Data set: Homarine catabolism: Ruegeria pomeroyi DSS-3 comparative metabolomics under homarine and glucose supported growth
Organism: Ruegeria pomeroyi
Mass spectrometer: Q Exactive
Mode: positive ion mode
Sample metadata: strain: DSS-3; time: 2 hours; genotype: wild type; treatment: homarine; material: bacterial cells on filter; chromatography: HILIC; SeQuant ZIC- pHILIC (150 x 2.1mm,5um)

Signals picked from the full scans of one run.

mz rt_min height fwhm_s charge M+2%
132.0769 10.39 9.0e4 4 - -
112.0509 10.39 8.8e4 5 - -
108.0565 10.39 8.3e4 6 - -
113.1077 10.39 7.9e4 4 - -
88.0511 10.39 7.8e4 5 - -
113.0461 10.39 7.6e4 4 - -
130.0612 10.39 7.2e4 4 - -
117.1138 10.39 7.0e4 4 - -
127.0616 10.39 6.9e4 4 - -
133.0609 10.39 6.8e4 4 - -
147.0764 10.39 6.6e4 5 - -
153.0904 10.39 6.5e4 4 - -
127.0504 10.39 6.4e4 4 - -
150.1026 10.39 6.4e4 7 - -
96.0561 10.39 6.3e4 4 - -
115.0505 10.39 6.2e4 4 - -
163.0973 10.39 6.1e4 4 - -
105.0672 10.39 5.3e4 4 - -
173.0922 10.39 5.1e4 11 - -
139.1230 10.39 5.0e4 77 - -
195.1230 10.39 5.0e4 7 - -
168.0768 10.39 4.6e4 6 - -
118.0616 10.39 4.5e4 4 - -
92.0712 10.39 4.3e4 7 - -
153.0772 10.39 4.2e4 4 - -
157.0973 10.39 4.2e4 4 - -
171.0766 10.39 3.8e4 5 - -
195.0879 10.39 3.6e4 8 - -
132.1020 10.39 3.5e4 68 - -
268.1042 10.39 3.4e4 4 - -
128.0707 10.39 3.2e4 17 - -
139.0503 10.39 3.1e4 47 - -
72.0451 10.39 3.1e4 4 - -
198.1236 10.39 3.0e4 7 - -
210.0584 10.39 2.9e4 9 - -
175.1078 10.39 2.3e4 6 - -
155.1179 10.39 2.3e4 6 - -
122.5473 10.39 2.2e4 31 - -
218.1026 10.39 1.9e4 8 - -
291.1187 10.42 5.5e4 11 - -
313.1006 10.42 4.3e4 10 - -
233.1123 10.42 2.1e4 71 - -
189.0870 10.44 2.3e4 18 - -
60.0582 10.46 1.2e5 13 - -
213.0847 10.46 8.6e4 11 - -
174.0761 10.46 7.3e4 10 - -
205.0684 10.46 4.9e4 14 - -
235.0805 10.47 4.3e4 64 - -
233.0632 10.52 1.2e5 18 - -
227.0525 10.54 3.0e4 8 - -
276.0703 10.54 2.7e4 10 - -
416.8469 10.55 2.4e4 45 - -
556.8420 10.55 1.7e4 51 - -
112.0872 10.57 2.2e5 4 - -
126.1028 10.57 2.1e5 4 - -
87.0559 10.57 2.0e5 4 - -
111.0920 10.57 1.8e5 4 - -
115.0869 10.57 1.7e5 4 - -
76.0764 10.57 1.7e5 4 - -
140.0818 10.57 1.5e5 4 - -
143.0815 10.57 1.4e5 4 - -
117.1025 10.57 1.4e5 7 - -
99.0558 10.57 1.4e5 4 - -
113.0712 10.57 1.2e5 4 - -
131.0816 10.57 1.1e5 4 - -
114.0665 10.57 1.1e5 4 - -
127.0867 10.57 1.0e5 4 - -
128.0820 10.57 1.0e5 5 - -
124.0871 10.57 1.0e5 4 - -
100.0873 10.57 9.9e4 5 - -
129.1024 10.57 9.5e4 4 - -
146.0924 10.57 8.8e4 4 - -
126.0664 10.57 8.3e4 4 - -
100.0510 10.57 8.0e4 4 - -
84.0562 10.57 7.6e4 4 - -
122.0715 10.57 7.0e4 4 - -
119.0824 10.57 7.0e4 5 - -
136.0870 10.57 6.1e4 6 - -
156.0769 10.57 5.7e4 6 - -
130.0612 10.57 5.5e4 4 - -
132.0769 10.57 5.5e4 4 - -
85.0402 10.57 4.3e4 5 - -
151.0972 10.57 4.3e4 4 - -
127.0737 10.57 4.1e4 4 - -
127.0503 10.57 3.8e4 4 - -
152.0819 10.57 3.6e4 10 - -
180.0867 10.57 3.2e4 13 - -
146.0812 10.57 3.0e4 13 - -
159.1128 10.57 2.5e4 8 - -
142.0802 10.57 1.9e4 17 - -
136.9709 10.59 1.9e4 55 - -
316.1883 10.60 6.8e4 61 - -
396.9161 10.60 4.6e4 58 1 -
218.9364 10.60 3.5e4 58 - -
144.9275 10.60 3.5e4 50 - -
300.8850 10.60 1.9e4 17 - -
400.8875 10.62 6.9e4 61 - -
356.8805 10.62 5.1e4 43 - -
84.0814 10.62 1.7e4 29 - -
130.0864 10.64 1.8e5 12 - -
